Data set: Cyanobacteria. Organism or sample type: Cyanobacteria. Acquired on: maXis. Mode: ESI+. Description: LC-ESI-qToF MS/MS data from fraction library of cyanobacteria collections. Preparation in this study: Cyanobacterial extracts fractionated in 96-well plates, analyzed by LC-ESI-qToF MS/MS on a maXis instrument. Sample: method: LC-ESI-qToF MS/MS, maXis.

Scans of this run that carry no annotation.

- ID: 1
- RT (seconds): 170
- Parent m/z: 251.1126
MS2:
mz:249.1449 int:100
mz:196.0596 int:14
mz:231.0302 int:14
mz:140.1449 int:13
mz:175.1354 int:13
mz:228.9150 int:13
mz:217.1016 int:12
mz:189.0877 int:12
mz:195.1440 int:12
mz:180.9872 int:12
mz:209.9809 int:12
mz:93.0680 int:11
mz:107.0499 int:11
mz:231.1028 int:11
mz:234.9329 int:10
mz:247.9388 int:10
mz:186.1090 int:10
mz:147.1137 int:10
mz:209.9348 int:10
mz:159.1244 int:10
mz:190.0548 int:10
mz:193.8592 int:9
mz:221.0835 int:9
mz:125.0194 int:9
END

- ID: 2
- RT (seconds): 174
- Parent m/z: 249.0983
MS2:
mz:247.1302 int:100
mz:229.1135 int:6
mz:186.9322 int:6
mz:229.0803 int:6
mz:100.9971 int:5
mz:189.0937 int:5
mz:193.0855 int:5
mz:128.9837 int:5
mz:136.9771 int:5
mz:194.0308 int:5
mz:91.0519 int:5
mz:211.1038 int:5
mz:200.9851 int:5
mz:225.0835 int:4
mz:198.0145 int:4
mz:247.1871 int:4
mz:186.9947 int:4
mz:223.1651 int:4
mz:128.0589 int:4
mz:175.0694 int:4
mz:247.0808 int:4
mz:207.0500 int:4
mz:232.1958 int:4
mz:119.0844 int:4
mz:157.0976 int:4
END

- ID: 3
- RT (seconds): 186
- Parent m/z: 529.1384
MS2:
mz:527.2288 int:100
mz:277.1385 int:68
mz:297.1078 int:61
mz:193.0824 int:54
mz:313.1397 int:51
mz:511.2282 int:49
mz:214.0572 int:48
mz:398.1666 int:48
mz:203.0753 int:45
mz:299.1244 int:42
mz:151.0689 int:41
mz:497.2084 int:40
mz:397.1557 int:38
mz:479.2190 int:38
mz:205.0914 int:36
mz:259.1302 int:36
mz:402.2724 int:36
mz:337.6650 int:35
mz:372.1489 int:35
mz:423.1743 int:35
mz:513.2376 int:35
mz:177.0919 int:34
mz:258.1299 int:34
mz:176.0370 int:33
mz:273.1165 int:33
mz:330.1532 int:33
mz:495.2393 int:33
mz:203.1830 int:33
END

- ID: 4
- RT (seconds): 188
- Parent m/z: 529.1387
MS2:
mz:397.1606 int:100
mz:297.1095 int:92
mz:527.2236 int:81
mz:398.1694 int:56
mz:495.2342 int:52
mz:525.1752 int:42
mz:161.0554 int:41
mz:465.2331 int:39
mz:159.0791 int:37
mz:397.2319 int:36
mz:193.0857 int:32
mz:442.8064 int:28
mz:115.9590 int:28
mz:415.1744 int:28
mz:214.0570 int:27
mz:311.0377 int:27
mz:189.0875 int:27
mz:293.1085 int:27
mz:235.0548 int:26
mz:295.1081 int:26
mz:177.1264 int:26
mz:523.1636 int:26
mz:523.2385 int:26
mz:294.1689 int:25
mz:315.1323 int:25
mz:363.0238 int:25
mz:137.0551 int:24
mz:296.0999 int:24
END

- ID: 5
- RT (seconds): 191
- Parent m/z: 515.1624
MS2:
mz:513.2415 int:100
mz:497.2456 int:37
mz:511.2302 int:15
mz:512.2394 int:15
mz:453.2688 int:10
mz:298.1137 int:10
mz:481.2188 int:9
mz:233.1113 int:9
mz:477.2238 int:9
mz:438.1956 int:9
mz:195.0951 int:8
mz:381.1653 int:8
mz:455.2654 int:8
mz:193.0121 int:8
mz:411.1622 int:8
mz:482.2572 int:8
mz:492.2225 int:8
mz:267.1846 int:8
mz:349.1894 int:8
mz:382.1833 int:7
mz:437.2548 int:7
mz:260.1381 int:7
mz:295.1523 int:7
mz:433.2365 int:7
mz:255.1080 int:7
mz:126.1029 int:7
mz:353.1904 int:7
mz:330.1928 int:7
END

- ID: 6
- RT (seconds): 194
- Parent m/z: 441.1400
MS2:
mz:175.0714 int:100
mz:297.2174 int:81
mz:351.2283 int:62
mz:297.1571 int:60
mz:403.2243 int:60
mz:439.2443 int:59
mz:137.0657 int:57
mz:257.1127 int:56
mz:263.1089 int:54
mz:325.1746 int:54
mz:294.1552 int:53
mz:173.1188 int:52
mz:223.0701 int:51
mz:133.1009 int:50
mz:158.9186 int:50
mz:244.1275 int:50
mz:363.1809 int:50
mz:55.9724 int:49
mz:219.1350 int:49
mz:277.2167 int:48
mz:271.1511 int:47
mz:317.1678 int:47
mz:271.1249 int:46
mz:383.2236 int:46
mz:229.1222 int:45
mz:316.0443 int:45
mz:406.2393 int:45
mz:421.2971 int:45
END

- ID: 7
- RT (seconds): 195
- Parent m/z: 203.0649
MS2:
mz:133.0995 int:100
mz:153.0759 int:91
mz:176.9885 int:89
mz:185.0623 int:88
mz:191.1093 int:81
mz:122.9719 int:78
mz:162.9693 int:77
mz:110.9698 int:74
mz:181.9599 int:73
mz:172.0547 int:70
mz:128.9543 int:66
mz:141.0520 int:65
mz:149.0991 int:65
mz:140.0471 int:64
mz:197.0663 int:64
mz:187.1470 int:62
mz:200.0749 int:62
mz:181.9867 int:61
mz:139.0551 int:59
mz:161.0955 int:59
mz:165.1233 int:59
mz:175.0772 int:59
mz:99.0761 int:58
mz:143.9904 int:58
mz:188.0246 int:58
mz:115.9802 int:57
mz:126.0336 int:57
mz:192.0347 int:57
END

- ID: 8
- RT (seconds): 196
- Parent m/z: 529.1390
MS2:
mz:397.1603 int:100
mz:527.2059 int:100
mz:297.1082 int:80
mz:252.9748 int:43
mz:361.1656 int:38
mz:527.2597 int:35
mz:527.2936 int:33
mz:398.1592 int:30
mz:410.2048 int:28
mz:313.0968 int:27
mz:526.2537 int:27
mz:214.0559 int:26
mz:291.1913 int:25
mz:293.1350 int:25
mz:253.9767 int:25
mz:511.2294 int:25
mz:512.2612 int:24
mz:311.1225 int:24
mz:365.1892 int:23
mz:245.1145 int:23
mz:237.1026 int:23
mz:496.2300 int:23
mz:513.2410 int:22
mz:513.2753 int:22
mz:161.0553 int:20
mz:193.0813 int:20
mz:315.1952 int:20
mz:343.1467 int:20
END

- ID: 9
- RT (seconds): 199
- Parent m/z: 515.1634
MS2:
mz:513.2441 int:100
mz:381.1667 int:24
mz:479.2386 int:23
mz:298.1125 int:23
mz:281.1082 int:16
mz:363.2002 int:14
mz:497.2840 int:13
mz:355.1503 int:13
mz:480.2440 int:13
mz:483.2278 int:12
mz:193.0782 int:12
mz:398.1755 int:12
mz:297.1040 int:12
mz:283.1251 int:11
mz:327.1836 int:11
mz:382.1666 int:11
mz:499.2675 int:11
mz:345.2009 int:11
mz:161.0510 int:10
mz:384.1879 int:10
mz:495.2285 int:10
mz:380.8777 int:9
mz:183.0645 int:9
mz:357.1330 int:9
mz:393.1648 int:9
mz:231.1188 int:9
mz:189.0845 int:9
mz:512.2556 int:9
END

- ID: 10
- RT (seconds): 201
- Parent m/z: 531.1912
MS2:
mz:529.2396 int:100
mz:296.1408 int:26
mz:495.2404 int:26
mz:363.2108 int:18
mz:397.1619 int:18
mz:297.1453 int:18
mz:193.0782 int:17
mz:397.1909 int:16
mz:263.1573 int:16
mz:514.2845 int:15
mz:293.1371 int:14
mz:161.0562 int:13
mz:298.1468 int:12
mz:528.2524 int:12
mz:173.0582 int:12
mz:483.2239 int:11
mz:223.1296 int:11
mz:497.2793 int:11
mz:513.2720 int:11
mz:314.1496 int:11
mz:512.2382 int:10
mz:279.1555 int:10
mz:353.1629 int:10
mz:514.2454 int:10
mz:427.1750 int:10
mz:313.1122 int:9
mz:496.2267 int:9
mz:195.0971 int:9
END

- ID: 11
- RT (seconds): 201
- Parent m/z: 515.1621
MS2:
mz:513.2472 int:100
mz:282.1155 int:45
mz:195.0996 int:31
mz:298.1094 int:29
mz:512.2369 int:24
mz:383.1759 int:18
mz:120.0590 int:17
mz:466.2583 int:16
mz:381.1630 int:15
mz:434.2908 int:15
mz:421.2308 int:15
mz:483.2307 int:14
mz:371.2581 int:13
mz:176.1185 int:13
mz:455.2179 int:13
mz:290.1471 int:13
mz:123.1086 int:12
mz:419.2158 int:12
mz:229.1281 int:12
mz:281.1141 int:12
mz:498.2885 int:11
mz:258.1198 int:11
mz:225.1368 int:11
mz:433.1695 int:11
mz:173.1316 int:11
mz:259.0714 int:11
mz:262.1312 int:11
mz:356.1565 int:11
END

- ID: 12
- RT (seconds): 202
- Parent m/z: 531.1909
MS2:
mz:529.2375 int:100
mz:283.1246 int:31
mz:295.1521 int:28
mz:195.0988 int:26
mz:363.2144 int:26
mz:496.2745 int:22
mz:514.2862 int:20
mz:263.1605 int:18
mz:161.0594 int:18
mz:296.1372 int:18
mz:264.1610 int:17
mz:313.1426 int:16
mz:397.1953 int:15
mz:331.1954 int:15
mz:383.1673 int:14
mz:223.1304 int:14
mz:511.2755 int:13
mz:283.1588 int:13
mz:217.1217 int:12
mz:495.2767 int:12
mz:513.2794 int:12
mz:151.0701 int:12
mz:345.2030 int:12
mz:396.1836 int:12
mz:413.1933 int:11
mz:497.2155 int:11
mz:171.1189 int:11
mz:528.2285 int:11
END

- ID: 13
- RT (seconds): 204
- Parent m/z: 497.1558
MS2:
mz:495.2733 int:100
mz:495.2360 int:98
mz:365.1731 int:59
mz:197.0559 int:54
mz:465.2180 int:47
mz:479.2477 int:47
mz:481.2549 int:44
mz:477.2839 int:39
mz:177.0878 int:36
mz:339.1572 int:34
mz:282.1231 int:33
mz:337.1786 int:33
mz:482.2349 int:30
mz:333.2074 int:29
mz:463.2388 int:29
mz:214.0600 int:29
mz:231.1311 int:29
mz:467.2353 int:29
mz:201.0866 int:29
mz:480.2431 int:29
mz:466.2333 int:28
mz:450.2271 int:28
mz:203.0704 int:26
mz:205.1156 int:25
mz:237.0876 int:25
mz:281.1086 int:25
mz:455.2440 int:24
mz:135.1203 int:23
END

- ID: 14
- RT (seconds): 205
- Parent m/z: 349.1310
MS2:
mz:217.1197 int:100
mz:315.1900 int:25
mz:218.1202 int:19
mz:317.1723 int:18
mz:347.1859 int:9
mz:215.1445 int:8
mz:159.1117 int:8
mz:145.1005 int:7
mz:192.9099 int:6
mz:279.0850 int:6
mz:47.9228 int:6
mz:187.0830 int:6
mz:300.3403 int:6
mz:245.0178 int:6
mz:147.0750 int:5
mz:257.1398 int:5
mz:151.0686 int:5
mz:176.0079 int:5
mz:240.0721 int:5
mz:302.1534 int:5
mz:307.2592 int:5
mz:308.2330 int:5
mz:160.1304 int:5
mz:157.0957 int:5
mz:226.0727 int:5
mz:300.1300 int:5
mz:303.1573 int:5
mz:150.0678 int:5
END

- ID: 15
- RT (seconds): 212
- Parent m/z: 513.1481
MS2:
mz:197.0554 int:100
mz:511.2592 int:54
mz:479.2363 int:38
mz:381.1668 int:37
mz:297.1032 int:37
mz:281.1148 int:36
mz:175.0732 int:33
mz:511.2307 int:30
mz:326.1440 int:21
mz:193.0823 int:20
mz:382.1721 int:19
mz:221.1111 int:18
mz:280.1104 int:18
mz:380.1508 int:17
mz:510.2332 int:16
mz:313.1565 int:16
mz:229.1166 int:15
mz:355.1513 int:15
mz:495.2279 int:15
mz:453.2599 int:14
mz:481.2144 int:14
mz:364.1549 int:14
mz:464.2487 int:13
mz:214.0558 int:13
mz:249.1420 int:13
mz:298.1075 int:13
mz:198.0605 int:12
mz:365.1670 int:12
END

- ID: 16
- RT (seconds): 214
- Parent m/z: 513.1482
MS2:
mz:197.0557 int:100
mz:381.1676 int:41
mz:511.2267 int:25
mz:198.0610 int:22
mz:481.2175 int:22
mz:221.1126 int:22
mz:281.1136 int:22
mz:479.2359 int:17
mz:380.1576 int:16
mz:511.2630 int:15
mz:495.2406 int:14
mz:495.2802 int:13
mz:297.1089 int:13
mz:214.0560 int:11
mz:213.0506 int:11
mz:382.1670 int:11
mz:298.1169 int:11
mz:461.2254 int:10
mz:175.0731 int:9
mz:231.0613 int:8
mz:463.2081 int:8
mz:483.2255 int:8
mz:345.2010 int:8
mz:261.1423 int:8
mz:321.1493 int:7
mz:364.1544 int:7
mz:229.1189 int:7
mz:201.0474 int:7
END

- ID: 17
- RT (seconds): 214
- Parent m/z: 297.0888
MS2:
mz:184.0976 int:100
mz:193.0981 int:95
mz:127.0141 int:88
mz:295.1971 int:85
mz:247.1155 int:82
mz:134.0195 int:79
mz:257.2421 int:79
mz:258.2484 int:79
mz:231.1815 int:77
mz:277.1606 int:77
mz:175.0748 int:74
mz:257.1049 int:74
mz:175.1117 int:73
mz:175.1433 int:71
mz:189.1233 int:71
mz:174.9669 int:70
mz:201.0502 int:70
mz:211.1098 int:65
mz:222.0342 int:65
mz:287.0526 int:65
mz:295.1117 int:65
mz:194.9967 int:64
mz:198.0595 int:64
mz:221.1338 int:64
mz:145.0215 int:62
mz:207.0417 int:62
mz:227.0912 int:62
mz:181.1237 int:61
END

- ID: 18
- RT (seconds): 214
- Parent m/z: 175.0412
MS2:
mz:158.1145 int:100
mz:149.0205 int:63
mz:132.0596 int:62
mz:173.0785 int:41
mz:160.0595 int:34
mz:117.0687 int:27
mz:148.0879 int:27
mz:157.0639 int:26
mz:128.0635 int:25
mz:152.9630 int:25
mz:116.9618 int:25
mz:131.0477 int:24
mz:131.0872 int:24
mz:121.0227 int:23
mz:121.0403 int:23
mz:168.9993 int:23
mz:140.1038 int:18
mz:107.0499 int:18
END

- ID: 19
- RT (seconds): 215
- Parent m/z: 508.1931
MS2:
mz:175.0750 int:100
mz:176.0778 int:23
mz:216.1050 int:11
mz:422.2290 int:10
mz:175.1170 int:9
mz:377.1307 int:8
mz:199.1475 int:8
mz:476.2245 int:8
mz:257.1519 int:8
mz:357.1264 int:8
mz:465.2621 int:8
mz:271.0628 int:7
mz:209.0248 int:7
mz:196.0847 int:7
mz:121.0972 int:7
mz:274.0588 int:7
mz:445.2511 int:7
mz:191.1454 int:7
mz:229.0174 int:7
mz:191.0441 int:7
mz:267.0321 int:7
mz:294.9408 int:7
mz:309.1143 int:7
mz:481.2137 int:7
mz:149.1383 int:7
mz:177.0894 int:7
mz:227.0193 int:7
mz:467.2742 int:7
END

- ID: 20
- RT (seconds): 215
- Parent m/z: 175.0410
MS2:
mz:149.0224 int:100
mz:128.0597 int:56
mz:132.0554 int:54
mz:173.0800 int:45
mz:160.0489 int:37
mz:150.0235 int:30
mz:117.0695 int:27
mz:119.0836 int:21
mz:139.0484 int:21
mz:170.0071 int:21
mz:156.9682 int:19
mz:95.0112 int:18
mz:131.0475 int:18
mz:166.0891 int:18
mz:59.9146 int:18
mz:132.0802 int:18
mz:157.0605 int:17
mz:158.1172 int:16
mz:161.0569 int:16
mz:172.9803 int:16
mz:125.1174 int:16
mz:130.9620 int:16
mz:103.0528 int:15
mz:147.0800 int:15
mz:131.0827 int:15
mz:132.0036 int:15
mz:145.0648 int:15
mz:147.0438 int:14
END

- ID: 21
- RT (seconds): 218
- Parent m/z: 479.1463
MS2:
mz:477.2238 int:100
mz:175.0744 int:26
mz:445.1963 int:25
mz:461.2316 int:22
mz:459.2129 int:18
mz:463.2411 int:18
mz:306.1334 int:17
mz:476.2757 int:16
mz:461.2858 int:16
mz:477.2775 int:16
mz:273.1518 int:14
mz:381.2025 int:14
mz:363.1586 int:14
mz:447.2139 int:14
mz:390.1813 int:14
mz:263.1558 int:14
mz:361.1384 int:14
mz:277.0804 int:13
mz:231.0983 int:13
mz:296.0997 int:12
mz:465.2493 int:12
mz:133.0856 int:12
mz:459.2666 int:12
mz:464.2444 int:12
mz:174.1384 int:12
mz:103.0546 int:11
mz:430.7463 int:11
mz:361.2284 int:11
END

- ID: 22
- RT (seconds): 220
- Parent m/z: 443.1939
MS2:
mz:407.2551 int:100
mz:425.2653 int:45
mz:408.2579 int:39
mz:153.0527 int:29
mz:273.2211 int:28
mz:426.2693 int:27
mz:441.2648 int:25
mz:439.2394 int:21
mz:149.1327 int:20
mz:401.2597 int:20
mz:255.2088 int:18
mz:145.0979 int:16
mz:193.1559 int:15
mz:175.1456 int:14
mz:429.2583 int:13
mz:273.1072 int:13
mz:367.2227 int:13
mz:187.1441 int:12
mz:163.1096 int:12
mz:205.1247 int:12
mz:440.2437 int:12
mz:233.1458 int:11
mz:121.0987 int:11
mz:385.2242 int:11
mz:405.2385 int:11
mz:321.1762 int:11
mz:409.2673 int:10
mz:213.1759 int:10
END

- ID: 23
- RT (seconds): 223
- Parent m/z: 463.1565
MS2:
mz:461.2273 int:100
mz:443.2678 int:84
mz:442.2661 int:53
mz:313.2132 int:50
mz:175.1484 int:43
mz:273.2202 int:40
mz:425.2604 int:39
mz:193.0841 int:37
mz:424.2606 int:35
mz:249.1180 int:31
mz:461.2810 int:31
mz:274.2183 int:29
mz:109.0665 int:28
mz:128.1174 int:28
mz:245.9187 int:26
mz:444.2740 int:26
mz:210.0817 int:25
mz:242.0988 int:25
mz:171.1113 int:25
mz:407.2546 int:25
mz:125.0193 int:24
mz:449.2140 int:24
mz:461.1305 int:24
mz:217.0902 int:23
mz:387.1224 int:23
mz:154.1290 int:23
mz:379.1251 int:23
mz:385.2260 int:23
END

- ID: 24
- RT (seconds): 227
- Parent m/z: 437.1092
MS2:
mz:147.1105 int:100
mz:201.0896 int:90
mz:301.1382 int:87
mz:255.1343 int:82
mz:363.1944 int:75
mz:125.0941 int:72
mz:229.0834 int:67
mz:421.2335 int:65
mz:151.0836 int:63
mz:253.0656 int:63
mz:423.2684 int:61
mz:151.1096 int:60
mz:299.1828 int:60
mz:361.2341 int:60
mz:295.1354 int:58
mz:243.1061 int:57
mz:309.1805 int:56
mz:177.0893 int:53
mz:259.1343 int:53
mz:325.1791 int:53
mz:347.1531 int:53
mz:135.1158 int:52
mz:144.0980 int:52
mz:269.1252 int:52
mz:435.3099 int:52
mz:187.0764 int:51
mz:159.0791 int:50
mz:251.1605 int:50
END

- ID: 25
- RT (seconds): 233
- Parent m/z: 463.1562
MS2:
mz:461.2324 int:100
mz:443.2732 int:53
mz:311.1944 int:46
mz:165.1248 int:45
mz:446.2607 int:40
mz:413.2494 int:39
mz:461.2848 int:33
mz:242.1329 int:31
mz:101.0018 int:31
mz:301.1341 int:29
mz:313.2111 int:29
mz:401.1757 int:29
mz:165.0392 int:28
mz:396.7047 int:28
mz:250.1178 int:27
mz:381.7216 int:27
mz:385.2662 int:27
mz:404.8387 int:27
mz:135.1148 int:26
mz:159.0792 int:26
mz:335.2452 int:26
mz:237.0940 int:25
mz:344.2195 int:25
mz:417.2107 int:25
mz:137.0597 int:25
mz:205.1534 int:25
mz:222.1231 int:25
mz:345.2133 int:25
END

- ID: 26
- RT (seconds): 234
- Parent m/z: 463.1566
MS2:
mz:461.2286 int:100
mz:445.2601 int:61
mz:313.2110 int:44
mz:273.2159 int:43
mz:314.2178 int:40
mz:443.3149 int:37
mz:442.2652 int:29
mz:429.2209 int:28
mz:231.1362 int:27
mz:443.2315 int:27
mz:438.1964 int:26
mz:181.1291 int:25
mz:400.2082 int:25
mz:170.1083 int:25
mz:299.1418 int:25
mz:302.0535 int:25
mz:190.0823 int:24
mz:413.2632 int:24
mz:437.1736 int:24
mz:209.0910 int:23
mz:301.1792 int:23
mz:383.2530 int:23
mz:167.0649 int:22
mz:258.2197 int:22
mz:399.1302 int:22
mz:150.0680 int:22
mz:254.9782 int:22
mz:393.0870 int:22
END

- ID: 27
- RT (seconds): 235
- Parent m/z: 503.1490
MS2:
mz:463.2444 int:100
mz:229.0164 int:41
mz:464.2487 int:37
mz:231.0320 int:23
mz:257.0501 int:22
mz:271.0610 int:22
mz:275.2314 int:18
mz:485.2292 int:17
mz:190.1701 int:13
mz:121.0994 int:13
mz:166.0235 int:12
mz:313.0908 int:12
mz:255.2133 int:11
mz:187.1474 int:11
mz:189.0112 int:10
mz:487.2607 int:10
mz:229.1620 int:9
mz:239.1822 int:9
mz:486.2861 int:9
mz:500.2757 int:9
mz:180.0782 int:9
mz:279.1352 int:9
mz:265.1283 int:8
mz:442.2166 int:8
mz:187.0767 int:8
mz:294.0872 int:8
mz:219.1058 int:8
mz:335.1034 int:8
END

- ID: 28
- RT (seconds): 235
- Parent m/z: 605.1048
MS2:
mz:525.2269 int:100
mz:526.2269 int:89
mz:229.0154 int:37
mz:231.0295 int:32
mz:250.9953 int:28
mz:297.2162 int:28
mz:371.1788 int:27
mz:245.0492 int:24
mz:345.2357 int:24
mz:185.0600 int:23
mz:269.0128 int:23
mz:331.2354 int:23
mz:387.1878 int:22
mz:457.2552 int:22
mz:524.7993 int:22
mz:161.1338 int:21
mz:291.2381 int:21
mz:368.1946 int:21
mz:231.0991 int:20
mz:251.9876 int:20
mz:347.1794 int:20
mz:171.0282 int:19
mz:453.2178 int:19
mz:503.2385 int:19
mz:149.0897 int:19
mz:257.0635 int:19
mz:264.0007 int:19
mz:123.1112 int:18
END

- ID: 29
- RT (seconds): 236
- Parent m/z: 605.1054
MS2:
mz:525.2289 int:100
mz:250.9976 int:81
mz:526.2300 int:47
mz:603.3222 int:30
mz:371.1806 int:21
mz:231.0318 int:20
mz:240.0876 int:19
mz:527.2308 int:17
mz:185.0896 int:16
mz:252.9977 int:15
mz:518.1738 int:15
mz:175.0695 int:15
mz:270.0186 int:15
mz:543.2490 int:15
mz:259.0194 int:14
mz:261.1309 int:14
mz:245.0615 int:14
mz:531.1769 int:14
mz:586.2496 int:13
mz:337.0912 int:13
mz:431.1932 int:13
mz:437.2052 int:13
mz:526.3099 int:13
mz:225.1522 int:13
mz:580.2572 int:13
mz:185.0003 int:12
mz:252.0051 int:12
mz:229.0128 int:12
END

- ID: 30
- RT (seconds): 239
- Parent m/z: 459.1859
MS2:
mz:441.2596 int:100
mz:442.2635 int:28
mz:423.2519 int:27
mz:379.2595 int:25
mz:380.2630 int:22
mz:175.0717 int:21
mz:273.2218 int:18
mz:378.2447 int:17
mz:377.2452 int:16
mz:187.1464 int:16
mz:167.0335 int:15
mz:395.2570 int:14
mz:424.2519 int:14
mz:107.0835 int:13
mz:203.1047 int:13
mz:159.1169 int:12
mz:188.1556 int:12
mz:275.2359 int:12
mz:397.2706 int:11
mz:179.0710 int:11
mz:133.0995 int:11
mz:173.1304 int:11
mz:274.2184 int:11
mz:143.1044 int:10
mz:155.0840 int:10
mz:257.2215 int:10
mz:147.1165 int:10
mz:213.1663 int:9
END

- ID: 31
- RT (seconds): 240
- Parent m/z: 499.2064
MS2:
mz:497.2497 int:100
mz:297.1445 int:45
mz:481.2902 int:44
mz:365.1691 int:18
mz:283.1266 int:17
mz:296.1378 int:16
mz:281.1130 int:15
mz:465.2206 int:11
mz:482.2916 int:10
mz:298.1463 int:10
mz:313.1353 int:10
mz:479.2354 int:9
mz:459.2493 int:8
mz:297.1068 int:8
mz:423.2516 int:8
mz:485.2372 int:7
mz:382.1727 int:7
mz:463.2415 int:7
mz:496.2327 int:7
mz:467.2693 int:6
mz:448.2242 int:6
mz:447.2094 int:6
mz:381.1638 int:6
mz:194.1246 int:6
mz:282.1181 int:6
mz:346.2421 int:6
mz:483.2597 int:6
mz:231.0263 int:5
END

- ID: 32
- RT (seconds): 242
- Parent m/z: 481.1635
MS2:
mz:437.2645 int:100
mz:479.2402 int:23
mz:438.2677 int:19
mz:463.2449 int:9
mz:281.1143 int:8
mz:461.2303 int:7
mz:439.2704 int:7
mz:282.1248 int:6
mz:197.0582 int:6
mz:211.0952 int:6
mz:345.1388 int:5
mz:381.2184 int:5
mz:438.7292 int:5
mz:447.2041 int:5
mz:462.2455 int:5
mz:373.2365 int:4
mz:464.2370 int:4
mz:151.0738 int:4
mz:223.0730 int:4
mz:158.9612 int:4
mz:231.2146 int:4
mz:256.2185 int:4
mz:419.2505 int:4
mz:364.2274 int:4
mz:462.1738 int:4
mz:280.1198 int:4
mz:148.0709 int:4
mz:297.1073 int:4
END

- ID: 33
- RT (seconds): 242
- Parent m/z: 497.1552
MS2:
mz:495.2336 int:100
mz:423.2432 int:40
mz:281.1156 int:37
mz:479.2349 int:36
mz:482.2950 int:35
mz:463.2399 int:35
mz:365.1673 int:34
mz:259.1259 int:32
mz:296.1395 int:32
mz:480.2509 int:32
mz:151.0738 int:31
mz:463.2059 int:30
mz:466.2281 int:30
mz:481.2925 int:28
mz:477.2227 int:27
mz:382.1677 int:26
mz:256.1007 int:25
mz:197.0586 int:23
mz:282.1270 int:22
mz:447.2458 int:22
mz:403.1828 int:21
mz:477.2644 int:21
mz:275.1212 int:21
mz:441.2592 int:20
mz:480.2815 int:20
mz:297.1404 int:19
mz:433.1911 int:18
mz:469.2365 int:18
END

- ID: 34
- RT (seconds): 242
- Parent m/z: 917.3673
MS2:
mz:459.2740 int:100
mz:441.2598 int:53
mz:379.2648 int:52
mz:442.2629 int:45
mz:461.2348 int:43
mz:459.3591 int:31
mz:95.0130 int:29
mz:208.0391 int:29
mz:219.1615 int:29
mz:479.2489 int:29
mz:279.0983 int:27
mz:380.2665 int:27
mz:187.1581 int:27
mz:202.1661 int:25
mz:255.2321 int:25
mz:525.2866 int:24
mz:363.1792 int:23
mz:388.2414 int:23
mz:457.2973 int:23
mz:882.0443 int:23
mz:424.2509 int:23
mz:477.0104 int:23
mz:321.9257 int:22
mz:207.1704 int:22
mz:274.2299 int:21
mz:375.1412 int:21
mz:460.2084 int:21
mz:491.3491 int:21
END

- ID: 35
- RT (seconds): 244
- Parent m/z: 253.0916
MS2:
mz:251.1594 int:100
mz:211.0955 int:43
mz:141.0475 int:40
mz:139.1493 int:37
mz:164.1203 int:37
mz:185.0762 int:37
mz:180.1023 int:37
mz:213.0688 int:33
mz:251.0378 int:33
mz:116.9855 int:31
mz:222.0254 int:31
mz:161.1363 int:31
mz:121.0962 int:30
mz:132.0321 int:30
mz:204.1175 int:30
mz:183.9114 int:29
mz:119.0824 int:29
mz:135.9383 int:29
mz:151.0030 int:29
mz:215.1418 int:29
mz:251.1198 int:29
mz:167.1009 int:28
mz:175.1100 int:28
mz:218.1114 int:28
mz:229.9820 int:28
mz:233.1249 int:28
mz:248.1019 int:27
mz:217.1017 int:27
END

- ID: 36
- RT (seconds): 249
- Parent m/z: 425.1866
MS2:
mz:151.0381 int:100
mz:175.1485 int:59
mz:257.2217 int:54
mz:275.2343 int:44
mz:211.1097 int:40
mz:201.0888 int:36
mz:187.1445 int:33
mz:381.2657 int:31
mz:189.1620 int:31
mz:407.2614 int:31
mz:409.2365 int:28
mz:148.1193 int:28
mz:181.1022 int:28
mz:229.1220 int:27
mz:221.1325 int:27
mz:383.2610 int:26
mz:321.0410 int:25
mz:133.1002 int:25
mz:241.1234 int:25
mz:137.0550 int:24
mz:173.1404 int:24
mz:253.1194 int:24
mz:296.1379 int:24
mz:345.1467 int:24
mz:163.0971 int:24
mz:321.1551 int:24
mz:149.0944 int:23
mz:202.0885 int:23
END

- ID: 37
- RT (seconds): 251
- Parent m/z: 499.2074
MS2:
mz:481.2899 int:100
mz:497.2491 int:92
mz:263.1605 int:84
mz:482.2927 int:30
mz:264.1613 int:21
mz:365.1690 int:20
mz:465.2162 int:19
mz:479.2495 int:18
mz:298.1104 int:17
mz:463.2392 int:17
mz:464.2499 int:16
mz:483.2969 int:16
mz:395.1870 int:15
mz:297.1084 int:15
mz:467.2758 int:15
mz:265.1044 int:13
mz:296.1305 int:13
mz:295.1261 int:13
mz:356.1534 int:13
mz:363.1588 int:12
mz:233.1544 int:11
mz:179.0251 int:11
mz:243.1481 int:11
mz:191.0383 int:11
mz:327.1849 int:11
mz:434.7379 int:10
mz:447.2133 int:10
mz:496.2649 int:10
END

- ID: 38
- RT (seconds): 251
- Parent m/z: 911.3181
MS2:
mz:467.2379 int:100
mz:468.2379 int:35
mz:193.0072 int:13
mz:297.2169 int:6
mz:469.2451 int:5
mz:475.2107 int:4
mz:541.1942 int:4
mz:375.1611 int:4
mz:383.2631 int:4
mz:459.2248 int:4
mz:467.0295 int:4
mz:409.9840 int:4
mz:491.2176 int:4
mz:446.2681 int:4
mz:461.0031 int:4
mz:500.2953 int:4
mz:217.1604 int:4
mz:463.2610 int:4
mz:402.2531 int:3
mz:259.1671 int:3
mz:298.2114 int:3
mz:815.2814 int:3
mz:315.2335 int:3
mz:465.2647 int:3
mz:447.2354 int:3
mz:459.2617 int:3
mz:461.2296 int:3
mz:529.0610 int:3
END

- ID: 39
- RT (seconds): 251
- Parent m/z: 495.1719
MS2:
mz:263.1608 int:100
mz:481.2892 int:93
mz:482.2928 int:60
mz:365.1715 int:52
mz:451.2826 int:47
mz:281.1115 int:41
mz:245.1133 int:34
mz:465.2660 int:27
mz:331.2229 int:25
mz:217.2044 int:25
mz:465.2366 int:25
mz:381.1627 int:24
mz:119.0920 int:22
mz:199.1540 int:22
mz:379.1567 int:22
mz:315.1504 int:22
mz:193.0912 int:21
mz:453.2627 int:21
mz:201.0194 int:21
mz:225.7441 int:21
mz:283.0920 int:21
mz:447.2102 int:21
mz:188.0824 int:21
mz:217.1575 int:21
mz:156.0945 int:20
mz:187.0768 int:20
mz:215.0602 int:20
mz:131.0851 int:20
END

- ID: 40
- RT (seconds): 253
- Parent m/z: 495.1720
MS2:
mz:365.1742 int:100
mz:481.2916 int:82
mz:263.1583 int:68
mz:482.3047 int:67
mz:339.1613 int:64
mz:364.1700 int:61
mz:277.1414 int:59
mz:191.1042 int:57
mz:380.1945 int:57
mz:277.0823 int:55
mz:281.1116 int:54
mz:493.2199 int:54
mz:177.0948 int:49
mz:465.2281 int:46
mz:142.0750 int:45
mz:199.0746 int:44
mz:327.1559 int:42
mz:257.2262 int:41
mz:77.0818 int:40
mz:189.0917 int:40
mz:132.0847 int:39
mz:295.1664 int:39
mz:464.2555 int:39
mz:475.2004 int:39
mz:217.1310 int:38
mz:309.1504 int:38
mz:158.0695 int:37
mz:231.0363 int:37
END

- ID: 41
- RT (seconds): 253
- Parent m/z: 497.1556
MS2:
mz:495.2693 int:100
mz:481.2911 int:63
mz:482.3008 int:47
mz:495.2356 int:41
mz:263.1616 int:40
mz:365.1703 int:40
mz:194.1276 int:21
mz:264.1619 int:21
mz:297.1121 int:19
mz:461.2320 int:15
mz:463.2457 int:15
mz:278.1380 int:14
mz:464.2494 int:14
mz:151.0727 int:14
mz:462.2289 int:13
mz:261.1814 int:12
mz:477.2540 int:12
mz:215.1006 int:12
mz:309.1460 int:12
mz:379.1815 int:12
mz:277.1466 int:11
mz:111.0411 int:11
mz:197.0575 int:11
mz:242.0935 int:11
mz:279.0964 int:11
mz:381.1646 int:11
mz:479.2471 int:11
mz:339.1518 int:11
END

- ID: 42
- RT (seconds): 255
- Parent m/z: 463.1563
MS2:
mz:461.2272 int:100
mz:445.2656 int:57
mz:401.2622 int:39
mz:273.2141 int:35
mz:395.2551 int:34
mz:247.1216 int:33
mz:316.1469 int:33
mz:413.2292 int:32
mz:245.1550 int:30
mz:185.1330 int:28
mz:447.2628 int:28
mz:109.0998 int:26
mz:419.2494 int:26
mz:430.2146 int:25
mz:189.0877 int:24
mz:309.1456 int:24
mz:315.2339 int:24
mz:257.2133 int:24
mz:351.1650 int:24
mz:255.2195 int:23
mz:268.2234 int:23
mz:327.2025 int:23
mz:428.2458 int:23
mz:461.3828 int:23
mz:281.1799 int:23
mz:345.1578 int:23
mz:184.1191 int:22
mz:365.2451 int:22
END

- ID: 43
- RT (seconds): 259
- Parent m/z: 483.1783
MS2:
mz:481.2557 int:100
mz:281.1115 int:27
mz:263.1576 int:24
mz:449.2352 int:18
mz:463.2406 int:18
mz:448.2535 int:15
mz:465.2600 int:15
mz:283.1279 int:14
mz:407.2229 int:14
mz:449.2584 int:14
mz:421.2438 int:13
mz:217.1219 int:12
mz:423.2452 int:12
mz:161.1386 int:11
mz:447.2455 int:11
mz:249.1400 int:10
mz:282.1186 int:10
mz:159.0439 int:9
mz:349.1764 int:9
mz:405.2009 int:9
mz:228.1146 int:9
mz:330.2181 int:9
mz:237.0971 int:9
mz:296.1309 int:8
mz:145.1005 int:8
mz:435.2060 int:8
mz:459.2352 int:8
mz:337.1568 int:8
END

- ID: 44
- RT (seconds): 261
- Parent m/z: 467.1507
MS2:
mz:465.2579 int:100
mz:395.2549 int:35
mz:413.2627 int:16
mz:137.0580 int:16
mz:193.0132 int:16
mz:313.2346 int:11
mz:191.0242 int:11
mz:414.2621 int:11
mz:267.1294 int:11
mz:396.2626 int:11
mz:281.1096 int:10
mz:313.1783 int:10
mz:412.9094 int:10
mz:149.0943 int:10
mz:217.0808 int:10
mz:428.4908 int:10
mz:175.0773 int:10
mz:194.1195 int:9
mz:283.1274 int:9
mz:383.2234 int:9
mz:119.0844 int:9
mz:426.2901 int:9
mz:427.2849 int:9
mz:450.2689 int:9
mz:390.2511 int:9
mz:326.1521 int:9
mz:389.1827 int:9
mz:201.1064 int:8
END

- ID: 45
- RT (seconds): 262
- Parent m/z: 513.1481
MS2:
mz:381.1666 int:100
mz:281.1152 int:84
mz:511.2551 int:40
mz:479.2394 int:38
mz:297.1431 int:32
mz:480.2420 int:30
mz:382.1687 int:28
mz:313.1385 int:23
mz:481.2225 int:23
mz:283.1252 int:21
mz:411.2038 int:18
mz:293.1347 int:17
mz:345.2034 int:17
mz:161.0574 int:15
mz:245.1534 int:14
mz:283.1668 int:14
mz:393.2110 int:14
mz:282.1172 int:14
mz:175.0747 int:13
mz:510.2674 int:13
mz:193.0803 int:13
mz:337.1467 int:13
mz:365.1646 int:13
mz:493.2416 int:13
mz:203.1020 int:13
mz:381.2390 int:13
mz:379.1846 int:12
mz:410.2072 int:12
END

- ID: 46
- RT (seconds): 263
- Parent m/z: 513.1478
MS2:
mz:297.1444 int:100
mz:381.1649 int:73
mz:479.2445 int:57
mz:511.2591 int:50
mz:229.1174 int:46
mz:281.1172 int:44
mz:205.1147 int:40
mz:161.0574 int:35
mz:193.0796 int:31
mz:363.1579 int:26
mz:481.2176 int:26
mz:376.1993 int:25
mz:296.1361 int:23
mz:176.0410 int:22
mz:382.1703 int:22
mz:233.1156 int:22
mz:464.2578 int:22
mz:283.1310 int:21
mz:313.1405 int:21
mz:261.1453 int:21
mz:465.2589 int:21
mz:282.1187 int:19
mz:510.2565 int:19
mz:364.1573 int:18
mz:397.1968 int:18
mz:175.1051 int:18
mz:379.1614 int:18
mz:259.1319 int:18
END

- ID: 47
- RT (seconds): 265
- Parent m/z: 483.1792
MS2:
mz:481.2558 int:100
mz:451.2478 int:39
mz:465.2650 int:38
mz:350.1835 int:36
mz:349.1727 int:35
mz:351.1958 int:33
mz:283.1300 int:31
mz:480.2353 int:28
mz:175.0728 int:26
mz:480.2816 int:23
mz:209.0477 int:23
mz:281.1147 int:22
mz:433.2376 int:21
mz:450.2313 int:20
mz:140.0692 int:20
mz:153.0531 int:19
mz:463.2477 int:18
mz:181.0462 int:17
mz:261.1502 int:17
mz:385.2051 int:16
mz:452.2619 int:16
mz:343.2208 int:16
mz:365.1729 int:16
mz:467.2625 int:16
mz:317.2062 int:16
mz:189.1561 int:15
mz:367.1822 int:14
mz:231.0947 int:14
END

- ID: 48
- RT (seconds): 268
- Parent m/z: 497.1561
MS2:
mz:495.2705 int:100
mz:495.2300 int:50
mz:281.1189 int:42
mz:297.1084 int:35
mz:297.1472 int:26
mz:479.2738 int:26
mz:480.2361 int:24
mz:205.1197 int:23
mz:329.2070 int:22
mz:313.1421 int:21
mz:283.1285 int:20
mz:363.1542 int:20
mz:214.0735 int:19
mz:459.2101 int:19
mz:226.9547 int:18
mz:271.0923 int:18
mz:481.2936 int:18
mz:316.1240 int:18
mz:335.2344 int:18
mz:206.1150 int:18
mz:331.2197 int:18
mz:389.1674 int:17
mz:321.1468 int:17
mz:172.0706 int:16
mz:285.0771 int:16
mz:382.1988 int:16
mz:295.1266 int:16
mz:381.1684 int:16
END

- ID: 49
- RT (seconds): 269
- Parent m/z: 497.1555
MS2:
mz:495.2658 int:100
mz:495.2328 int:81
mz:281.1132 int:50
mz:381.1640 int:42
mz:479.2676 int:40
mz:245.1114 int:34
mz:495.5562 int:32
mz:463.2418 int:31
mz:479.2283 int:28
mz:477.1932 int:27
mz:392.1445 int:27
mz:393.2322 int:26
mz:477.2515 int:26
mz:447.2535 int:24
mz:204.1112 int:24
mz:393.1873 int:24
mz:395.1840 int:24
mz:467.2338 int:24
mz:391.1503 int:23
mz:453.2895 int:23
mz:397.1516 int:23
mz:121.0643 int:22
mz:297.1068 int:22
mz:462.2296 int:22
mz:480.2401 int:22
mz:261.1461 int:21
mz:255.1814 int:21
mz:309.1457 int:21
END

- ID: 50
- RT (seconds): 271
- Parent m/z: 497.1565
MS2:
mz:495.2651 int:100
mz:477.2595 int:43
mz:297.1094 int:33
mz:465.2184 int:33
mz:197.0563 int:33
mz:479.2702 int:30
mz:395.1856 int:29
mz:379.1987 int:23
mz:316.2035 int:21
mz:481.2897 int:21
mz:363.1507 int:21
mz:331.2249 int:21
mz:480.2426 int:20
mz:381.1992 int:20
mz:479.2288 int:19
mz:337.1341 int:19
mz:341.2050 int:19
mz:257.1505 int:18
mz:273.2226 int:18
mz:193.0170 int:18
mz:205.1117 int:18
mz:319.2217 int:18
mz:328.1966 int:18
mz:421.2350 int:18
mz:277.0843 int:17
mz:391.1463 int:17
mz:423.2594 int:17
mz:161.0594 int:17
END

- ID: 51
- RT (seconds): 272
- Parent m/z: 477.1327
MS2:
mz:175.0723 int:100
mz:277.0831 int:96
mz:463.2426 int:92
mz:461.2237 int:87
mz:195.0997 int:87
mz:475.2073 int:78
mz:167.0679 int:70
mz:313.1753 int:66
mz:440.2842 int:65
mz:319.2204 int:64
mz:443.2005 int:62
mz:126.0673 int:60
mz:401.1726 int:60
mz:402.1834 int:59
mz:459.2740 int:58
mz:287.2146 int:54
mz:127.1128 int:52
mz:272.1156 int:51
mz:375.1455 int:51
mz:119.0846 int:50
mz:235.0490 int:50
mz:447.2455 int:50
mz:423.3015 int:50
mz:151.0373 int:49
mz:297.1869 int:49
mz:459.2255 int:47
mz:174.0654 int:46
mz:279.1591 int:46
END
